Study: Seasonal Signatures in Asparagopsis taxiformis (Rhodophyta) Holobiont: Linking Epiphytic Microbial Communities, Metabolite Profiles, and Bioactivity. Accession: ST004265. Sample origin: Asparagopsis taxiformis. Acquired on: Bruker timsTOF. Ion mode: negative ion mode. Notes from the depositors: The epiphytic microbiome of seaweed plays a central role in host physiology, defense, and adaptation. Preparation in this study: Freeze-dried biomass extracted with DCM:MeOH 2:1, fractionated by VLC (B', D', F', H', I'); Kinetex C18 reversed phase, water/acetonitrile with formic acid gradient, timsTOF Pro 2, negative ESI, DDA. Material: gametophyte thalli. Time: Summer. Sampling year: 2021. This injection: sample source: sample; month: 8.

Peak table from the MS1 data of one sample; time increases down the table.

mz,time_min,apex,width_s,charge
401.151,7.99,1.6e3,6,-
323.200,8.03,4.3e3,6,-
345.207,8.03,2.0e3,23,-
162.841,8.03,2.0e3,7,-
228.834,8.03,1.9e3,14,-
238.892,8.03,1.1e3,12,-
227.433,8.05,5.0e3,6,-
383.175,8.05,3.5e3,10,-
327.128,8.05,3.3e3,6,-
701.594,8.05,1.8e3,6,-
367.163,8.05,1.8e3,19,-
258.844,8.05,1.1e3,12,-
613.281,8.08,2.9e3,6,-
392.314,8.10,5.0e3,5,-
247.171,8.10,2.4e3,15,-
419.152,8.10,1.3e3,12,-
303.161,8.13,3.8e3,6,-
335.223,8.13,2.5e3,6,-
341.270,8.13,2.4e3,7,-
244.828,8.18,1.5e3,20,-
531.132,8.20,4.2e3,9,-
728.871,8.20,3.1e3,14,-
445.078,8.20,2.8e3,7,-
138.875,8.20,1.8e3,88,-
483.053,8.20,1.7e3,7,-
481.055,8.23,2.6e3,7,-
219.140,8.25,1.3e3,7,-
718.575,8.28,4.6e3,6,-
158.845,8.28,4.5e3,7,-
662.653,8.28,4.4e3,7,-
286.740,8.28,4.4e3,10,-
656.659,8.28,4.3e3,7,-
162.841,8.28,3.9e3,7,-
726.566,8.28,3.7e3,6,-
321.243,8.28,3.1e3,6,-
284.742,8.28,2.5e3,8,-
288.738,8.28,2.2e3,5,-
364.286,8.28,1.7e3,5,-
144.965,8.28,1.6e3,32,-
443.142,8.30,2.2e3,63,-
335.221,8.32,4.2e3,7,-
353.143,8.32,2.2e3,7,-
503.396,8.32,1.3e3,11,-
331.292,8.34,1.7e3,9,-
121.030,8.34,1.7e3,9,-
335.259,8.34,1.6e3,7,-
236.106,8.34,1.3e3,16,-
421.259,8.36,2.7e3,5,-
283.207,8.36,1.7e3,5,-
535.169,8.39,4.0e3,8,-
499.193,8.39,2.2e3,7,-
172.958,8.39,1.3e3,12,-
557.497,8.39,1.2e3,13,-
459.275,8.41,5.1e3,5,-
337.239,8.41,3.3e3,9,-
325.275,8.41,2.1e3,13,-
559.214,8.41,1.8e3,7,-
457.318,8.41,1.8e3,9,-
545.199,8.41,1.6e3,10,-
433.333,8.43,2.1e3,5,-
591.353,8.43,2.1e3,5,-
469.237,8.45,1.6e3,41,-
495.348,8.45,1.3e3,8,-
724.531,8.47,4.9e3,5,-
259.244,8.47,4.9e3,6,-
325.215,8.47,4.4e3,5,-
644.605,8.47,4.2e3,5,-
413.292,8.47,2.9e3,8,-
728.527,8.49,3.9e3,5,-
646.603,8.49,3.6e3,5,-
335.142,8.51,3.0e3,8,-
333.144,8.51,2.8e3,6,-
403.288,8.51,1.4e3,18,-
481.354,8.54,5.1e3,5,-
547.423,8.54,3.1e3,8,-
383.259,8.54,3.1e3,9,-
309.206,8.54,2.5e3,5,-
281.211,8.54,2.4e3,16,-
184.863,8.54,1.6e3,12,-
323.221,8.54,1.4e3,8,-
387.276,8.56,3.9e3,10,-
232.846,8.56,3.7e3,5,-
343.268,8.56,2.0e3,86,-
489.269,8.56,1.5e3,37,-
367.163,8.56,1.3e3,27,-
411.258,8.58,1.4e3,9,-
699.567,8.58,1.1e3,14,-
609.529,8.60,3.6e3,6,-
636.826,8.60,3.3e3,9,-
585.438,8.60,2.7e3,5,-
347.221,8.60,2.6e3,8,-
515.197,8.60,2.0e3,5,-
175.061,8.60,1.8e3,8,-
231.176,8.60,1.6e3,6,-
129.056,8.60,1.2e3,10,-
638.825,8.63,4.6e3,9,-
433.332,8.63,3.9e3,6,-
640.822,8.63,3.0e3,7,-
210.980,8.63,2.7e3,6,-
189.077,8.63,2.6e3,6,-
